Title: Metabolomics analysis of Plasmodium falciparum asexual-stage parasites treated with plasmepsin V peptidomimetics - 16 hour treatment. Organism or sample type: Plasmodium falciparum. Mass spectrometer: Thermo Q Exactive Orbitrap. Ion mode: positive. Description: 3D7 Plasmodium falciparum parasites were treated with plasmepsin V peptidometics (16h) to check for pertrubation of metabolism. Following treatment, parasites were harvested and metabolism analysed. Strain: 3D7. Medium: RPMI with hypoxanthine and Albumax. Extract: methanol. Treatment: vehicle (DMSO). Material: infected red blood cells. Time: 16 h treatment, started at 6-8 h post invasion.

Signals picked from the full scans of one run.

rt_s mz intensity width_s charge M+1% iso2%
954 850.544 4.8e4 9 - - -
955 198.923 1.3e5 23 - - -
955 812.586 8.0e4 8 - - -
955 1014.490 5.2e4 7 - - -
955 450.718 4.6e4 7 - - -
955 912.542 4.2e4 6 - - -
955 398.826 4.1e4 14 - - -
955 326.280 3.8e4 9 - - -
956 306.774 1.2e5 13 - - -
956 712.630 8.8e4 7 1 23 -
956 750.592 6.8e4 9 - - -
956 388.718 5.2e4 10 - - -
956 550.677 5.0e4 9 - - -
956 472.321 4.9e4 11 - - -
956 227.138 4.7e4 8 - - -
956 851.548 4.5e4 5 - - -
956 732.607 3.9e4 6 - - -
956 290.004 3.6e4 7 - - -
956 390.717 3.4e4 4 - - -
957 350.763 1.0e5 13 - - -
957 448.739 7.3e4 10 - - -
957 512.720 6.7e4 10 - - -
957 612.675 6.3e4 7 - - -
957 650.638 6.2e4 4 - - -
957 700.616 4.4e4 5 - - -
957 788.560 4.2e4 11 - - -
957 886.520 3.6e4 5 - - -
957 687.605 3.4e4 6 - - -
958 250.807 3.4e5 49 - - -
958 243.980 1.8e5 56 - - -
958 288.007 1.5e5 53 - - -
958 312.808 1.4e5 34 - - -
958 412.763 1.1e5 12 - - -
958 284.222 6.1e4 50 - - -
958 219.026 5.3e4 5 - - -
958 888.513 5.0e4 5 - - -
958 128.070 4.6e4 5 - - -
958 308.772 4.4e4 10 - - -
958 132.102 4.3e4 25 - - -
958 212.074 4.1e4 10 - - -
958 212.079 3.9e4 10 - - -
958 352.762 3.6e4 10 - - -
958 486.694 3.6e4 6 - - -
959 319.072 7.8e4 14 - - -
959 724.573 5.1e4 7 - - -
959 722.585 3.8e4 16 - - -
959 637.628 3.3e4 6 - - -
960 398.324 6.1e4 8 - - -
960 894.494 5.4e4 14 - - -
960 340.293 5.1e4 10 - - -
960 548.696 4.3e4 10 - - -
960 624.623 3.8e4 9 - - -
961 214.849 1.9e5 20 - - -
961 484.716 1.6e5 16 - - -
961 386.739 1.5e5 25 - - -
961 312.827 1.2e5 14 - - -
961 252.805 1.0e5 36 - - -
961 350.782 6.9e4 21 - - -
961 453.410 5.9e4 6 - - -
961 590.639 3.5e4 7 - - -
961 825.541 3.5e4 11 - - -
962 348.784 2.7e5 17 - - -
962 176.893 2.2e5 16 - - -
962 756.578 9.0e4 11 1 46 -
962 640.623 5.8e4 8 - - -
962 524.669 4.9e4 12 - - -
962 689.609 4.3e4 13 - - -
962 357.027 3.6e4 11 - - -
962 639.625 3.4e4 11 - - -
962 453.257 3.4e4 5 - - -
963 446.761 2.4e5 14 - - -
963 272.873 1.4e5 10 - - -
963 408.805 9.8e4 11 - - -
963 620.648 9.2e4 14 - - -
963 932.461 8.4e4 5 - - -
963 522.671 7.6e4 16 - - -
963 892.509 5.4e4 5 - - -
963 858.519 5.1e4 14 - - -
963 546.735 5.0e4 5 - - -
963 844.514 5.0e4 6 1 77 -
963 826.536 4.9e4 13 - - -
963 340.328 4.7e4 17 - - -
963 424.695 4.7e4 17 - - -
963 584.685 4.5e4 13 - - -
963 690.600 4.5e4 8 - - -
963 778.645 4.2e4 7 - - -
963 298.993 4.0e4 12 - - -
963 896.485 4.0e4 13 - - -
963 856.545 4.0e4 5 - - -
963 319.160 3.9e4 12 - - -
963 370.849 3.5e4 7 - - -
964 544.738 1.5e5 9 - - -
964 582.693 1.2e5 13 - - -
964 718.626 8.6e4 8 - - -
964 658.604 6.5e4 15 - - -
964 506.782 6.3e4 10 - - -
964 816.601 6.0e4 5 - - -
964 854.554 4.8e4 13 - - -
964 523.669 4.6e4 7 - - -
964 860.506 4.6e4 15 - - -
964 720.615 4.3e4 7 - - -
964 864.491 3.9e4 7 - - -
964 777.546 3.5e4 10 - - -
964 990.486 3.4e4 8 - - -
964 680.669 7.3e4 10 - - -
964 448.762 6.9e4 11 - - -
964 930.466 4.9e4 13 - - -
964 572.658 4.5e4 9 - - -
964 642.713 3.8e4 8 - - -
964 592.627 3.5e4 11 - - -
964 200.075 3.4e4 14 - - -
965 486.715 5.8e4 9 - - -
965 660.595 5.7e4 9 - - -
965 794.535 5.2e4 10 - - -
965 758.568 5.2e4 11 - - -
965 298.096 4.5e4 16 - - -
965 388.739 4.0e4 23 - - -
965 708.588 4.0e4 11 - - -
965 775.555 3.7e4 5 - - -
965 505.683 3.6e4 8 - - -
966 688.605 4.6e4 33 - - -
966 212.074 4.6e4 10 - - -
966 591.635 3.8e4 14 - - -
966 776.552 3.7e4 9 - - -
967 453.277 6.0e4 70 - - -
967 571.659 5.6e4 5 - - -
967 227.151 4.9e4 21 - - -
967 621.646 3.7e4 5 - - -
967 610.612 3.5e4 7 - - -
967 726.570 3.5e4 12 - - -
969 447.068 9.4e4 11 - - -
969 822.542 5.6e4 23 - - -
969 823.533 3.4e4 13 - - -
969 230.853 3.4e4 16 - - -
970 824.536 5.3e4 23 - - -
970 960.459 3.5e4 10 - - -
971 586.651 6.5e4 27 1 44 -
972 624.618 4.4e4 8 - - -
972 340.717 3.7e4 9 - - -
973 886.521 4.5e4 13 - - -
975 340.192 4.5e4 5 - - -
975 314.806 3.7e4 26 - - -
975 769.572 3.6e4 9 - - -
975 217.180 3.4e4 4 - - -
976 686.609 6.8e4 23 1 46 -
976 748.607 5.2e4 21 - - -
976 588.647 4.4e4 20 - - -
976 632.649 3.4e4 11 - - -
977 786.565 7.7e4 29 1 43 -
978 750.592 6.6e4 38 - - -
978 814.583 5.6e4 33 - - -
978 329.005 5.4e4 44 - - -
978 550.678 5.2e4 24 - - -
978 852.538 4.5e4 9 - - -
978 637.626 4.3e4 14 - - -
978 600.661 4.0e4 19 - - -
978 486.695 3.8e4 17 - - -
979 988.470 4.0e4 10 - - -
979 251.629 3.8e4 13 - - -
979 370.754 3.5e4 17 - - -
980 96.928 1.1e5 27 - - -
980 378.785 5.2e4 33 - - -
980 663.649 3.9e4 4 - - -
980 241.031 3.3e4 7 - - -
981 290.145 4.4e4 11 - - -
981 265.179 3.4e4 15 - - -
982 612.675 6.7e4 38 - - -
982 788.558 5.7e4 23 - - -
984 450.718 5.1e4 23 - - -
985 309.058 1.0e5 15 - - -
985 812.586 7.2e4 36 - - -
985 438.787 7.2e4 42 - - -
985 476.743 5.8e4 32 - - -
985 850.547 5.1e4 19 - - -
985 538.743 4.9e4 18 - - -
985 576.701 4.5e4 7 - - -
985 514.714 4.4e4 5 - - -
985 738.654 3.7e4 22 - - -
985 950.505 3.4e4 5 - - -
986 712.631 7.8e4 38 - - -
986 650.635 5.7e4 22 - - -
987 132.077 9.1e4 4 - - -
987 640.697 5.2e4 9 - - -
987 676.659 4.5e4 24 - - -
987 645.663 3.5e4 15 - - -
989 388.718 5.5e4 34 - - -
989 840.608 3.9e4 11 - - -
989 908.260 3.8e4 23 - - -
990 614.671 4.7e4 26 - - -
990 316.785 4.4e4 34 - - -
991 398.324 4.3e4 19 2 64 -
991 838.609 3.8e4 22 - - -
992 172.984 1.5e5 11 - - -
993 340.327 7.7e4 11 2 62 -
993 340.179 6.2e4 11 - - -
993 876.566 4.5e4 5 - - -
993 212.128 4.4e4 14 - - -
993 227.130 3.8e4 5 - - -
994 638.699 7.7e4 37 - - -
994 888.514 3.8e4 28 - - -
